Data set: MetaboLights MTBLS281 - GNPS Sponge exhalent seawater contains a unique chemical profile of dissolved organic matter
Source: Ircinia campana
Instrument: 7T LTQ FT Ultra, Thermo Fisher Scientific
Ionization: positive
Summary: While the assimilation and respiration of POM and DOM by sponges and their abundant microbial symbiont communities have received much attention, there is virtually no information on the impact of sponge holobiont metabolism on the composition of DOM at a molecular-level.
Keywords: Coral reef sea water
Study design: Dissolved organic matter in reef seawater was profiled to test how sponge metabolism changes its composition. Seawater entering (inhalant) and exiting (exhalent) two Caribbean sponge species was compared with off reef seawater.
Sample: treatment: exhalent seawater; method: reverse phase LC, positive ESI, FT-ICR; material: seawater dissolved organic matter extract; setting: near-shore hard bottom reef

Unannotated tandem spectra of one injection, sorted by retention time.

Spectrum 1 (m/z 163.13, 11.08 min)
107.011	100
88.888	37
100.915	8
132.955	5
145.055	4
117.050	4
120.952	4

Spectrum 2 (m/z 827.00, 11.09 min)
808.397	100
809.236	28
782.255	23
763.860	12
817.974	10
783.363	9
790.141	8
705.766	8
791.254	7
780.861	6
792.075	6
652.494	6
586.170	6
746.112	5
790.642	5
753.117	5
737.402	4
684.185	4
486.133	4
364.202	4
736.757	4
765.236	4
805.190	4
377.986	4
744.201	3
376.127	3
787.136	3
512.069	3
755.338	3
387.377	3
602.227	3
802.228	3
740.059	3
455.134	3
800.403	3
735.098	3

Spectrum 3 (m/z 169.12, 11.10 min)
151.006	100
127.086	30
122.997	21
152.004	20
108.999	13
110.953	10
126.103	8
141.020	7
125.107	4
133.008	4
98.965	3
94.929	3
109.882	3
92.982	2
80.963	2
96.880	2

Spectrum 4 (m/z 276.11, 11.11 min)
258.069	100
234.095	19
230.172	14
176.226	13
231.997	11
217.038	9
248.019	8
174.163	8
215.970	7
218.085	5
231.105	5
184.238	4
241.121	4
257.016	4
186.141	4
240.120	4
259.065	4
247.201	4
232.846	4
218.963	4
145.169	3
215.091	3
202.142	3
188.083	3
214.135	3
147.101	2
162.104	2
261.290	2
245.169	2
203.115	2
239.212	2
242.021	2
220.050	2

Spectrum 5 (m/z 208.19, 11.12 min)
190.016	100
180.014	16
162.004	13
166.053	10
166.933	9
163.173	7
152.079	6
191.078	6
147.939	6
176.180	6
124.007	6
134.146	5
164.128	5
149.126	4
139.993	4
138.094	4
118.082	3
150.077	3
193.061	3
172.216	3
125.953	2
165.036	2

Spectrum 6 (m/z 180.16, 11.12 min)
161.994	100
163.034	76
152.068	19
138.011	10
134.155	7
120.064	5
135.948	3
121.016	3
121.847	2

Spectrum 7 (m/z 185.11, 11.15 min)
166.956	100
157.051	10
143.070	10
138.850	8
149.149	8
125.008	8
153.017	6
167.907	5
140.968	4
111.139	3
154.988	3
126.937	3
107.139	3

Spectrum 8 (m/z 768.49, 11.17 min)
723.136	100
750.116	75
724.341	27
732.199	15
679.140	13
751.454	11
706.193	9
728.811	8
746.556	8
750.840	8
728.224	7
697.547	7
736.786	7
670.061	7
759.271	6
720.132	5
722.278	5
690.045	5
635.373	4
733.204	4
687.998	4
472.474	4
740.290	4
759.995	4
663.019	4
335.167	3
673.962	3
566.015	3
640.400	3
758.497	3
663.639	3
329.138	3
452.365	3
529.236	3
696.321	3
591.233	3

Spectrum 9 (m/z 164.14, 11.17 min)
107.966	100
106.867	96
88.957	49
146.047	44
89.974	38
135.967	32
122.020	25
120.900	12
134.062	11
122.965	8
100.992	7
147.071	7
137.000	5
126.162	3
101.893	3
135.024	2
93.122	2

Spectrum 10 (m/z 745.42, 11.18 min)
745.421	100
727.142	21
727.808	4
701.260	4
709.196	3
683.386	3
702.057	2
539.518	2
710.224	2
700.316	2
735.859	2
621.151	2
691.212	2
673.222	1
418.299	1
712.986	1
503.195	1
705.984	1
637.271	1
515.121	1
681.171	1
713.829	1
595.525	1
645.138	1
580.946	1
682.669	1
618.526	1
699.235	1
717.028	1
647.201	1
695.189	1
653.422	1
338.169	1
666.969	1
659.406	1
616.531	1

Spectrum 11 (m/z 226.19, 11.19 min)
184.103	100
207.999	75
209.088	66
166.131	65
113.011	21
167.149	20
198.089	18
86.003	16
125.009	10
72.024	10
82.978	10
80.934	9
180.034	9
191.105	8
137.109	6
181.054	6
185.035	5
150.050	4
190.045	4
96.882	4
154.993	4
107.003	4
92.993	4
183.120	4
127.970	4
124.036	3
140.094	3
195.194	3

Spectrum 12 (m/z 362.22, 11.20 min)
344.092	100
220.966	54
345.057	39
177.029	27
199.021	26
242.970	25
318.140	24
133.026	19
316.119	16
317.124	14
265.033	11
155.060	11
334.227	11
302.196	8
326.121	8
330.180	8
343.350	8
327.177	7
340.111	6
321.230	5
301.202	5
195.031	5
332.217	5
319.246	5
320.049	4
247.060	4
299.137	4
298.277	4
304.229	4
282.004	4
353.289	4
270.214	4
246.133	3
296.103	3
239.036	3
284.124	3

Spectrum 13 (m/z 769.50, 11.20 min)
751.121	100
724.205	24
733.226	23
725.334	18
760.808	14
752.431	14
713.450	10
707.393	8
723.201	8
707.950	7
653.320	7
747.939	7
738.187	6
564.435	6
616.740	5
617.698	5
643.354	4
706.032	4
440.185	4
485.344	4
647.401	4
656.361	4
702.979	3
743.758	3
523.716	3
687.065	3
680.215	3
496.067	3
715.364	3
751.875	3
738.993	3
753.612	3
390.379	3
552.264	3
375.422	2
754.432	2

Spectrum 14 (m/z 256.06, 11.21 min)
209.985	100
209.021	69
211.969	56
238.014	41
237.066	39
174.986	28
239.026	15
174.108	10
227.007	9
196.148	8
225.940	7
195.049	6
192.956	6
228.070	5
211.056	5
194.060	4
197.063	4
127.973	4
224.050	4
214.169	4
235.289	4
129.976	3
240.996	3
181.947	3
180.942	3
220.210	3
198.170	3
83.907	3
151.171	2
243.917	2
219.024	2
102.118	2
221.124	2

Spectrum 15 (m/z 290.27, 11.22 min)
272.046	100
273.030	33
244.137	17
245.099	12
246.176	12
262.088	11
230.291	9
248.203	8
254.226	7
263.226	6
97.080	4
233.076	4
258.184	4
204.170	4
187.994	4
176.841	3
213.185	3
203.040	3
267.736	3
246.908	3
218.183	3
220.144	3
215.150	2
227.152	2
232.238	2
231.163	2

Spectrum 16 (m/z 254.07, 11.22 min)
236.126	100
235.088	50
147.936	25
237.057	23
101.994	23
179.998	20
162.009	18
87.969	16
210.975	16
208.053	15
130.007	13
194.067	10
210.103	8
170.002	8
212.126	8
209.247	8
207.147	7
193.087	6
218.195	6
226.077	6
198.200	6
225.066	6
217.043	4
139.048	4
158.114	4
232.755	4
192.208	4
182.021	4
191.157	4
200.147	4
178.969	4
116.047	4
224.028	4
83.975	4
113.839	3
197.019	3

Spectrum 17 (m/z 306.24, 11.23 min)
166.064	100
288.078	69
289.147	23
262.153	12
274.052	11
260.085	10
245.172	4
246.187	4
270.268	4
242.182	4
261.037	4
278.259	4
144.814	4
262.950	4
152.123	3
296.869	3
216.886	3
192.024	3
167.043	3
138.167	2
98.041	2
264.866	2
250.197	2
249.137	2
276.822	2
248.190	2

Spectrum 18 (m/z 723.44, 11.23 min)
705.135	100
706.297	15
686.884	15
679.150	14
713.980	13
687.977	13
691.368	12
680.312	11
661.443	8
590.910	8
637.355	7
599.276	6
596.479	6
504.235	5
677.532	5
676.450	5
696.039	4
500.926	4
674.140	4
584.974	4
698.372	4
636.032	3
344.116	3
692.213	3
511.507	3
672.864	3
523.224	3
645.139	3
327.372	3
678.181	3
628.966	2
255.980	2
395.407	2
442.850	2
662.984	2
625.807	2

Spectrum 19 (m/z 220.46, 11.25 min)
201.990	100
203.162	76
177.995	26
179.002	22
176.934	16
191.958	16
175.018	14
193.024	12
174.141	11
162.084	9
165.019	9
161.105	7
176.116	6
204.118	5
149.020	4
151.138	4
205.221	4
188.069	3
184.159	3
131.901	3
153.180	3
148.020	3
200.069	2
152.185	2

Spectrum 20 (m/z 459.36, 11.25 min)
441.106	100
442.174	56
423.082	13
413.053	10
450.533	10
416.158	9
321.159	8
424.131	7
379.270	7
397.258	6
325.144	5
399.071	5
414.112	5
415.226	5
449.527	4
398.022	4
411.156	4
335.276	4
330.171	4
332.122	4
440.279	3
309.210	3
372.265	3
396.004	3
400.494	3
431.176	3
236.184	3
385.074	3
432.269	3
276.074	3
402.678	3
388.185	2
307.364	2
361.057	2
371.202	2
367.085	2

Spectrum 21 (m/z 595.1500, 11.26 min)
577.178	100
576.213	55
551.247	17
578.153	14
559.035	11
550.536	11
549.197	9
533.271	9
558.235	7
534.984	7
552.158	7
560.250	7
548.354	5
559.567	5
481.179	5
586.423	4
567.323	4
391.162	4
532.391	4
562.314	4
507.504	3
501.127	3
566.385	3
474.988	3
489.176	3
404.254	3
479.113	3
464.358	3
524.258	3
580.814	3
395.349	3
549.982	3
563.063	3
477.417	2
496.536	2
574.101	2

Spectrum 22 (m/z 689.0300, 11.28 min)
670.255	100
671.132	73
645.398	24
560.292	15
653.280	15
644.204	11
652.709	9
679.770	9
672.064	9
626.165	9
542.243	8
627.181	7
652.095	7
561.297	6
656.246	5
662.356	5
580.842	4
477.808	4
608.459	4
657.226	4
429.208	3
512.158	3
570.458	3
635.343	3
540.245	3
676.810	3
513.396	3
665.602	3
659.671	3
539.302	3
353.336	3
647.222	3
642.054	3
557.066	3
680.298	3
403.324	3

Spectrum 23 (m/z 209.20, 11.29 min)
127.019	100
191.020	45
167.067	9
163.008	8
181.082	7
192.089	7
149.119	5
151.054	4
121.056	3
99.954	2
176.984	2

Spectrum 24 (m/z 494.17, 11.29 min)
476.186	100
366.206	35
477.030	28
475.196	20
348.265	18
458.054	17
450.074	14
459.025	11
432.231	8
448.103	7
449.107	7
484.696	7
485.536	6
422.044	6
466.110	6
451.253	5
440.224	4
434.290	4
453.190	3
447.248	3
430.159	3
293.359	3
433.256	3
338.010	2
332.258	2
389.118	2
405.205	2
244.026	2
431.357	2

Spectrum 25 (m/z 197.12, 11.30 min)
179.053	100
135.005	49
160.974	12
155.028	7
137.031	6
138.941	5
151.063	4
107.073	4
123.021	2
94.960	2
141.030	2
133.073	2

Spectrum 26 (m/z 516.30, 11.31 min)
499.116	100
481.088	57
498.221	29
393.212	7
371.108	6
472.206	6
480.219	5
470.130	4
506.740	4
173.163	4
497.319	4
437.148	3
507.270	3
349.284	2

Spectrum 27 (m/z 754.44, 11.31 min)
737.227	100
736.310	74
710.188	28
718.285	11
711.415	7
719.029	7
693.368	7
692.093	6
677.217	6
717.667	5
397.219	5
745.382	5
659.544	5
469.273	5
727.438	5
528.553	5
674.370	4
322.872	4
708.230	4
682.338	4
731.650	4
388.182	4
543.074	4
639.170	4
735.746	4
709.436	3
737.853	3
583.520	3
701.168	3
401.166	3
695.141	3
678.506	3
542.170	3
671.565	3
628.233	3
442.388	3

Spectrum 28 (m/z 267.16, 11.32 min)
249.091	100
231.143	14
221.190	11
239.076	10
222.061	6
250.110	6
205.072	5
223.159	5
209.116	5
123.113	4
225.125	4
217.149	4
189.065	3
235.203	3
199.092	3
207.973	3
211.236	3
202.758	3
213.004	2
234.155	2

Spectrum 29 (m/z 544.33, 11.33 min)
481.149	100
526.075	93
499.096	78
527.094	45
393.173	44
261.098	39
305.110	20
534.869	17
509.176	15
508.264	14
371.068	14
498.210	13
283.183	11
349.167	11
381.144	11
173.138	9
437.343	9
500.081	9
217.115	7
472.651	6
482.069	6
501.140	6
513.159	6
464.279	5
483.361	5
461.968	4
435.723	4
490.302	4
512.116	4
470.327	4
155.122	4
521.913	4
446.112	3
455.972	3
215.123	3
495.872	3

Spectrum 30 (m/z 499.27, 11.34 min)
481.163	100
393.203	31
482.024	16
261.142	16
437.360	12
283.163	10
463.103	8
371.156	8
305.220	7
464.110	7
455.202	6
490.473	6
435.136	4
155.038	4
453.064	4
349.030	4
173.097	3
454.129	3
402.120	3
471.212	3
468.201	3
327.055	2
458.192	2
265.083	2
445.231	2

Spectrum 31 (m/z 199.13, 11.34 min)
181.054	100
157.903	21
153.088	13
96.980	13
120.995	12
82.902	11
116.916	11
138.998	9
95.965	9
97.972	9
125.064	8
107.003	8
80.891	7
171.215	7
101.066	7
135.132	7
83.967	7
93.051	6
157.035	6
68.988	5
155.119	4
184.061	4
156.085	4
142.039	4
71.954	4
143.163	4
139.984	4
85.976	4
128.934	4
111.940	4
95.042	4
111.097	4
128.123	4
79.026	3
182.210	3
66.990	3

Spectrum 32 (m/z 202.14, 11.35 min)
184.969	100
184.117	45
174.184	5
156.035	4
141.972	3
160.827	3
169.988	3

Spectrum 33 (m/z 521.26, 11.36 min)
503.154	100
521.258	92
433.165	90
393.216	50
502.357	29
287.218	27
375.094	25
504.183	20
485.076	18
434.164	13
511.717	11
477.309	10
476.319	9
467.127	8
459.274	7
475.090	7
441.229	7
490.842	6
288.295	5
484.340	5
449.182	5
305.359	5
261.080	5
389.137	4
462.241	4
390.897	4
460.418	4
499.417	4
489.288	4
493.219	4
376.208	4
512.541	4
478.163	4
492.059	3
453.261	3
339.381	3

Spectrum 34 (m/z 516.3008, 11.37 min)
500.096	100
499.152	55
482.171	16
481.097	8
473.198	6
394.106	5
471.035	3
455.243	3
262.223	3
485.145	3
284.154	2
261.071	2

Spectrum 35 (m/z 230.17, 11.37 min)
212.069	100
213.108	58
202.148	33
188.060	27
183.994	26
198.039	22
188.974	20
168.032	14
194.196	13
170.119	13
187.113	10
185.069	8
174.191	7
209.785	7
148.101	6
186.096	6
89.874	5
165.046	4
144.980	3
93.955	3
173.115	3
153.948	3
155.030	2
126.956	2

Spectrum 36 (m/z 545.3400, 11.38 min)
499.089	100
500.120	43
393.126	42
527.142	38
261.104	34
283.105	24
394.310	17
481.205	17
305.258	14
349.083	14
528.124	12
509.084	12
262.233	8
482.139	7
536.351	7
217.114	7
173.055	6
501.264	6
239.130	5
350.357	5
195.062	4
438.238	4
483.247	4
284.185	4
306.243	3
526.301	3
155.099	3
510.193	3
502.432	3
437.212	3
465.315	2
513.759	2
498.520	2
537.003	2

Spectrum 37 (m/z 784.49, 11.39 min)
767.110	100
766.206	33
740.234	9
748.163	7
573.269	6
679.375	4
723.468	3
722.290	3
264.996	3
681.780	3
730.144	3
570.169	2
680.833	2
674.893	2
635.381	2
459.187	2
485.172	2

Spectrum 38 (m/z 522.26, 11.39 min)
504.157	100
433.209	97
522.262	70
389.211	68
287.168	47
345.165	33
505.166	31
434.199	28
478.303	19
242.975	13
487.116	13
460.186	12
503.238	12
375.280	12
435.300	11
512.846	11
390.291	10
486.277	9
476.110	9
393.223	9
477.261	8
346.275	8
288.096	8
490.302	8
394.368	7
449.908	7
217.014	7
442.531	7
441.976	6
300.936	6
495.054	5
461.304	5
500.970	4
494.345	4
440.210	4
432.359	4

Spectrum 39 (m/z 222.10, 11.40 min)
203.990	100
148.021	51
130.039	18
115.999	15
87.887	10
194.018	8
179.938	7
178.145	7
176.100	7
205.047	7
203.091	6
177.042	5
162.066	5
138.161	5
186.016	4
179.077	3
150.136	3
158.105	3
164.107	3
102.100	3
181.152	2

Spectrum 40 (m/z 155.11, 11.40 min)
136.997	100
108.956	64
95.018	62
72.930	51
113.864	32
127.082	14
113.062	12
137.986	10
111.046	6
92.973	3
70.943	2
81.076	2
82.017	2
